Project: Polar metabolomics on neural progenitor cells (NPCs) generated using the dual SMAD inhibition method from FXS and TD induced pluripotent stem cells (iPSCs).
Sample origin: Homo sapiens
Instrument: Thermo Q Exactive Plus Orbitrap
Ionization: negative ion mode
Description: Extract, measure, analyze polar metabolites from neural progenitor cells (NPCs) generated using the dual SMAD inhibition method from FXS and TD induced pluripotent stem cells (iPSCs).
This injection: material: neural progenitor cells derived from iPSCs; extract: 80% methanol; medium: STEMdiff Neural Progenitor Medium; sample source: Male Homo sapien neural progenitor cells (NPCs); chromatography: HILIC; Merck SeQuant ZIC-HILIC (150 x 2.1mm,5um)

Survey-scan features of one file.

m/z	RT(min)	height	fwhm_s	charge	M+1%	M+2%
244.059	8.77	1.2e7	12	1	8	2
122.984	8.77	2.0e6	13	-	-	-
152.011	8.77	1.6e6	11	-	-	-
89.023	8.81	7.5e6	18	-	-	-
93.033	8.81	2.4e6	37	-	-	-
132.029	8.84	4.3e7	10	1	5	-
194.012	8.91	8.7e6	9	1	6	5
94.979	8.91	7.3e6	72	-	-	-
175.024	8.91	6.4e6	17	1	7	-
147.029	8.91	2.2e6	14	-	-	-
171.006	8.91	2.2e6	10	1	4	18
91.029	8.91	1.8e6	6	-	-	-
76.969	8.98	1.2e6	157	-	-	-
426.023	9.00	5.0e6	10	1	11	-
429.058	9.01	1.7e6	9	1	12	3
147.029	9.03	1.1e7	7	-	-	-
78.958	9.03	5.6e6	4	-	-	-
107.035	9.05	7.2e6	16	-	-	-
487.101	9.05	1.4e6	10	1	17	3
190.017	9.05	1.1e6	20	-	-	-
210.028	9.07	7.2e6	10	1	5	1
87.007	9.07	4.8e6	11	-	-	-
83.024	9.07	3.6e6	13	-	-	-
112.039	9.07	2.9e6	23	1	6	-
117.018	9.10	4.2e6	9	1	6	-
606.075	9.10	3.9e7	11	1	20	5
302.534	9.12	2.3e6	11	2	19	-
87.007	9.14	5.1e6	4	-	-	-
168.990	9.14	4.1e6	11	1	3	-
361.018	9.15	4.5e6	10	1	10	3
379.028	9.15	2.6e6	10	1	10	4
338.989	9.15	2.0e6	6	1	8	3
118.040	9.17	1.5e6	16	-	-	-
109.039	9.19	5.1e6	33	-	-	-
132.056	9.19	4.7e6	44	-	-	-
83.024	9.19	4.0e6	16	1	3	21
91.029	9.19	2.7e6	10	-	-	-
148.051	9.19	2.0e6	16	-	-	-
122.035	9.19	1.8e6	16	-	-	-
81.044	9.19	1.2e6	77	-	-	-
209.030	9.22	4.8e6	19	1	7	-
427.054	9.22	2.2e6	10	1	14	-
409.043	9.22	2.0e6	15	1	14	-
401.057	9.22	1.2e6	15	1	14	5
191.019	9.24	1.5e7	19	1	7	1
99.007	9.24	1.4e6	20	-	-	-
106.040	9.26	1.5e7	11	-	-	-
129.018	9.26	9.0e6	21	1	6	-
87.007	9.26	6.8e6	7	-	-	-
91.029	9.26	2.2e6	7	-	-	-
111.007	9.26	1.9e6	19	1	5	-
78.958	9.31	9.0e6	6	-	-	-
303.013	9.31	1.1e6	6	1	4	-
145.013	9.33	1.2e7	10	1	6	1
101.023	9.33	6.0e6	11	1	4	-
281.031	9.33	4.5e6	6	1	5	2
121.028	9.33	1.9e6	170	-	-	-
391.033	9.33	1.9e6	7	1	18	3
140.011	9.36	5.3e7	10	1	2	1
96.968	9.40	1.5e8	4	-	-	-
219.978	9.40	1.2e6	11	-	-	-
78.958	9.43	1.2e8	11	-	-	-
176.935	9.43	1.2e8	6	-	-	-
237.988	9.43	1.1e7	10	1	3	2
135.029	9.43	5.3e6	13	1	4	-
98.972	9.43	2.3e6	4	-	-	-
107.035	9.45	7.6e6	10	-	-	-
128.034	9.45	5.6e6	41	-	-	-
93.033	9.45	2.2e6	6	-	-	-
457.888	9.45	1.2e6	11	1	7	-
194.955	9.45	1.1e6	11	-	-	-
96.968	9.48	3.3e8	11	1	0	1
216.928	9.48	1.6e6	31	-	-	-
80.962	9.48	1.2e6	11	-	-	-
78.960	9.48	1.2e6	13	-	-	-
292.924	9.48	1.7e7	12	1	1	-
194.946	9.50	1.9e8	13	1	0	2
176.935	9.50	1.4e8	7	1	0	2
133.013	9.50	1.4e7	4	-	-	-
158.924	9.50	7.9e6	9	-	-	-
334.880	9.50	2.5e6	27	1	6	-
115.002	9.50	1.2e6	6	-	-	-
89.023	9.52	6.6e6	9	-	-	-
414.846	9.55	2.0e7	14	1	5	2
106.040	9.55	1.4e7	7	-	-	-
96.965	9.55	1.9e6	6	-	-	-
390.901	9.55	1.4e6	14	-	-	-
398.886	9.55	1.4e6	14	-	-	-
512.823	9.55	7.6e6	14	1	5	5
259.022	9.55	2.1e6	17	-	-	-
78.958	9.59	1.2e8	10	-	-	-
168.990	9.59	2.4e6	6	-	-	-
93.033	9.59	2.3e6	7	-	-	-
333.059	9.59	1.8e6	10	-	-	-
91.029	9.59	1.7e6	4	-	-	-
96.968	9.62	1.8e8	10	-	-	-
115.002	9.62	1.7e7	11	1	4	1
106.040	9.62	1.1e7	10	-	-	-
83.024	9.62	3.5e6	9	-	-	-
210.007	9.62	1.9e6	10	1	8	-
275.022	9.62	4.1e6	7	1	9	2
133.013	9.64	1.6e8	11	1	4	1
179.055	9.64	3.2e6	13	1	7	-
274.025	9.64	1.1e6	7	-	-	-
238.977	9.65	3.1e6	10	1	4	-
89.023	9.67	7.4e6	6	-	-	-
107.035	9.67	4.5e6	7	-	-	-
221.060	9.67	3.9e6	12	1	9	5
83.024	9.67	2.4e6	4	-	-	-
168.990	9.69	4.0e6	9	1	4	-
314.906	9.71	1.7e6	28	-	-	-
93.033	9.74	2.3e6	6	-	-	-
445.053	9.74	5.3e6	10	1	12	3
83.024	9.76	3.9e6	7	-	-	-
289.033	9.78	1.3e6	10	-	-	-
78.958	9.81	1.9e7	10	-	-	-
107.035	9.81	6.3e6	7	-	-	-
254.913	9.81	1.5e6	16	-	-	-
89.023	9.83	5.9e6	29	-	-	-
312.978	9.83	1.1e6	10	1	7	-
135.029	9.86	4.5e7	7	-	-	-
123.044	9.86	2.6e6	116	-	-	-
96.968	9.90	4.1e7	23	-	-	-
91.029	9.90	2.4e6	20	-	-	-
82.028	9.90	1.2e6	7	-	-	-
135.029	9.93	5.2e7	13	1	4	1
505.989	9.93	2.0e7	13	1	12	3
423.023	9.93	1.3e7	10	1	14	3
207.014	9.93	1.1e7	16	1	7	-
422.026	9.93	3.3e6	10	-	-	-
263.475	9.93	2.0e6	11	2	24	-
426.022	9.93	1.2e6	13	1	12	2
527.958	9.95	3.6e6	11	1	25	15
565.048	9.96	2.9e7	11	1	17	5
402.995	10.00	2.9e6	13	1	11	3
82.028	10.05	1.5e6	7	-	-	-
106.040	10.07	1.6e7	9	-	-	-
176.935	10.07	2.9e6	16	-	-	-
91.029	10.07	2.6e6	11	-	-	-
83.024	10.14	4.1e6	21	-	-	-
134.035	10.14	1.8e6	29	-	-	-
130.040	10.14	1.4e6	23	-	-	-
106.040	10.17	1.7e7	10	-	-	-
107.035	10.17	7.8e6	16	1	5	-
118.040	10.17	1.5e6	37	-	-	-
259.022	10.17	3.4e6	10	1	6	-
96.968	10.24	1.4e7	11	-	-	-
91.029	10.26	1.9e6	11	-	-	-
130.032	10.26	1.1e6	10	-	-	-
285.073	10.26	1.7e7	11	1	13	2
401.061	10.26	1.3e7	13	1	13	3
303.084	10.28	5.9e7	11	1	12	2
489.077	10.28	5.6e6	9	1	16	4
184.985	10.28	4.9e6	20	1	4	-
151.037	10.28	2.1e6	11	2	16	-
607.175	10.28	1.2e6	8	1	25	-
443.017	10.29	1.1e6	13	1	15	-
135.029	10.31	1.3e7	4	-	-	-
168.980	10.43	5.2e6	6	-	-	-
96.968	10.45	1.1e7	30	-	-	-
106.040	10.50	1.5e7	9	-	-	-
107.035	10.50	8.5e6	27	-	-	-
89.023	10.50	5.8e6	37	-	-	-
83.024	10.50	4.2e6	20	1	3	-
168.980	10.52	1.3e7	9	1	3	4
195.007	10.52	2.0e6	10	-	-	-
91.029	10.62	2.0e6	12	-	-	-
236.023	10.64	1.6e6	10	-	-	-
165.040	10.64	1.5e6	16	1	5	-
78.958	10.67	4.4e6	23	-	-	-
166.974	10.69	2.5e6	11	-	-	-
88.987	10.71	1.9e6	13	-	-	-
120.055	10.74	1.5e6	43	-	-	-
305.069	10.76	6.6e6	10	2	25	-
633.128	10.76	1.7e6	14	1	26	9
611.145	10.79	3.9e7	10	1	27	10
109.039	10.79	4.4e6	9	-	-	-
91.029	10.79	2.3e6	4	-	-	-
247.057	10.83	4.6e6	8	1	9	2
261.073	10.83	1.7e6	7	1	9	2
229.046	10.84	1.5e6	8	1	10	3
91.029	10.86	2.0e6	4	-	-	-
96.959	10.88	1.4e7	6	-	-	-
174.937	10.91	1.1e6	9	-	-	-
194.927	10.93	2.8e6	7	-	-	-
91.029	10.95	2.7e6	6	1	7	-
482.962	10.96	4.6e6	13	1	11	3
106.040	10.98	1.7e7	7	-	-	-
173.008	10.98	2.0e6	6	-	-	-
294.994	11.00	1.6e6	20	1	6	3
372.971	11.00	1.1e6	35	1	16	-
107.035	11.03	1.0e7	29	1	4	-
109.039	11.03	7.1e6	30	-	-	-
83.024	11.03	5.9e6	30	1	3	17
132.056	11.03	4.8e6	46	-	-	-
145.051	11.03	4.4e6	43	1	8	4
91.029	11.03	3.3e6	14	-	-	-
122.035	11.03	3.1e6	33	-	-	-
131.035	11.03	2.7e6	29	1	5	21
148.051	11.03	2.7e6	43	1	7	-
136.050	11.03	2.5e6	43	-	-	-
92.024	11.03	2.5e6	40	-	-	-
82.028	11.03	2.5e6	65	-	-	-
134.035	11.03	2.3e6	24	-	-	-
163.062	11.03	2.1e6	43	1	7	-
121.051	11.03	2.0e6	45	-	-	-
120.056	11.03	1.8e6	26	1	6	-
157.051	11.03	1.7e6	43	1	7	-
118.040	11.03	1.7e6	25	-	-	-
130.040	11.03	1.6e6	43	-	-	-
159.067	11.03	1.5e6	43	1	8	-
150.066	11.03	1.5e6	45	-	-	-
171.067	11.03	1.5e6	45	-	-	-
133.051	11.03	1.5e6	45	-	-	-
123.055	11.03	1.5e6	45	-	-	-
93.008	11.03	1.4e6	14	-	-	-
107.024	11.03	1.4e6	43	-	-	-
110.035	11.03	1.3e6	42	-	-	-
124.050	11.03	1.3e6	43	-	-	-
175.062	11.03	1.3e6	43	-	-	-
108.019	11.03	1.3e6	40	-	-	-
82.040	11.03	1.3e6	88	-	-	-
90.008	11.03	1.2e6	13	-	-	-
186.078	11.03	1.2e6	45	1	10	-
147.067	11.03	1.1e6	45	-	-	-
95.024	11.03	1.1e6	96	-	-	-
191.019	11.05	6.8e7	17	1	7	1
96.968	11.05	5.8e6	68	-	-	-
111.007	11.05	5.5e6	17	1	6	-
173.008	11.05	3.7e6	9	1	7	-
129.018	11.05	1.9e6	12	-	-	-
78.958	11.10	2.6e6	10	-	-	-
106.040	11.12	1.7e7	7	-	-	-
134.035	11.12	1.7e6	20	-	-	-
338.989	11.13	1.1e7	16	-	-	-
89.023	11.19	4.7e6	43	-	-	-
106.040	11.27	1.3e7	6	-	-	-
83.024	11.34	5.1e6	13	1	4	-
91.029	11.34	3.2e6	7	-	-	-
78.958	11.34	2.3e6	12	-	-	-
304.079	11.39	2.8e6	10	1	11	1
422.088	11.58	2.7e6	9	1	16	3
106.040	11.65	1.2e7	13	-	-	-
304.061	11.68	1.3e6	10	1	11	5
89.023	11.70	4.2e6	49	-	-	-
91.029	11.72	1.3e6	7	-	-	-
78.958	11.80	1.8e6	32	-	-	-
106.040	11.87	1.0e7	6	-	-	-
122.035	11.89	2.1e6	25	-	-	-
91.029	11.99	3.8e6	10	-	-	-
133.051	11.99	2.0e6	39	-	-	-
93.008	11.99	1.3e6	12	-	-	-
90.008	11.99	1.3e6	12	-	-	-
91.029	12.06	2.7e6	6	-	-	-
121.028	12.11	1.7e6	38	-	-	-
106.040	12.18	2.1e7	9	-	-	-
107.035	12.21	1.1e7	40	-	-	-
91.029	12.21	3.4e6	9	-	-	-
172.957	12.28	1.1e6	55	-	-	-
78.958	12.35	1.5e6	14	-	-	-
106.040	12.37	2.4e7	11	-	-	-
91.029	12.37	2.8e6	6	-	-	-
91.029	12.47	3.8e6	13	-	-	-
82.028	12.47	2.5e6	10	-	-	-
121.040	12.47	1.6e6	46	-	-	-
83.024	12.49	6.2e6	7	-	-	-
121.028	12.52	1.8e6	29	-	-	-
107.035	12.56	7.8e6	7	-	-	-
320.062	12.59	7.6e7	13	1	13	2
110.023	12.59	2.0e6	16	-	-	-
302.052	12.59	3.1e7	13	1	13	2
342.044	12.59	2.6e6	14	1	14	-
663.116	12.59	1.9e6	9	1	22	7
89.023	12.61	3.5e6	13	-	-	-
159.527	12.61	1.7e6	11	2	14	-
216.051	12.61	1.5e6	11	1	10	-
240.051	12.62	6.1e6	13	-	-	-
145.097	12.75	1.7e6	33	-	-	-
78.958	12.78	1.2e6	23	-	-	-
106.040	12.97	1.3e7	6	-	-	-
131.081	13.11	2.8e6	23	-	-	-
369.198	13.12	1.1e6	16	1	12	-
173.103	13.14	1.5e7	24	1	7	-
89.023	13.16	4.2e6	102	-	-	-
172.957	13.16	3.6e6	41	-	-	-
195.086	13.16	1.5e6	27	-	-	-
106.040	13.18	2.1e7	14	-	-	-
91.029	13.18	3.5e6	23	-	-	-
90.008	13.18	1.2e6	16	-	-	-
78.958	13.23	1.1e6	40	-	-	-
106.040	13.57	3.1e7	9	-	-	-
107.035	13.57	1.4e7	16	1	4	-
91.029	13.57	4.8e6	36	-	-	-
122.035	13.57	4.2e6	11	-	-	-
131.035	13.57	3.9e6	16	1	7	-
136.050	13.57	3.8e6	14	-	-	-
134.035	13.57	3.5e6	14	1	6	-
118.040	13.57	2.6e6	17	1	6	-
130.040	13.57	2.5e6	16	1	6	12
171.067	13.57	2.4e6	16	1	9	-
105.045	13.57	2.4e6	26	1	8	-
93.008	13.57	1.9e6	14	-	-	-
186.078	13.57	1.9e6	14	-	-	-
173.046	13.57	1.3e6	16	-	-	-
99.019	13.57	1.3e6	50	-	-	-
198.078	13.57	1.1e6	14	-	-	-
138.066	13.57	1.1e6	24	-	-	-
106.040	13.83	2.4e7	4	-	-	-
122.035	13.83	3.6e6	11	-	-	-
105.045	13.90	2.6e6	47	-	-	-
122.035	14.04	2.7e6	4	-	-	-
106.040	14.16	2.4e7	13	-	-	-
91.029	14.16	4.7e6	16	-	-	-
134.035	14.16	3.1e6	12	-	-	-
94.003	14.16	1.5e6	13	-	-	-
122.035	14.19	3.4e6	12	-	-	-
134.035	14.33	3.4e6	6	-	-	-
91.029	14.48	3.4e6	17	-	-	-
106.040	14.57	1.6e7	4	-	-	-
106.040	14.65	1.5e7	6	-	-	-
106.040	14.77	2.0e7	6	-	-	-
89.023	14.77	3.5e6	38	-	-	-
107.035	14.86	1.1e7	36	-	-	-
122.035	14.86	3.8e6	51	-	-	-
91.029	14.86	3.7e6	17	-	-	-
106.040	14.98	2.2e7	7	-	-	-
89.023	15.05	3.5e6	45	-	-	-
96.968	15.39	1.4e6	36	-	-	-
106.040	15.42	1.6e7	4	-	-	-
106.040	15.56	2.3e7	12	-	-	-
122.035	15.56	4.1e6	7	-	-	-
91.029	15.56	3.7e6	35	-	-	-
106.040	15.80	1.6e7	9	-	-	-
122.035	15.92	3.9e6	22	-	-	-
106.040	16.09	1.6e7	7	-	-	-
122.035	16.23	2.8e6	6	-	-	-
106.040	16.40	2.3e7	7	-	-	-
122.035	16.40	4.4e6	12	-	-	-
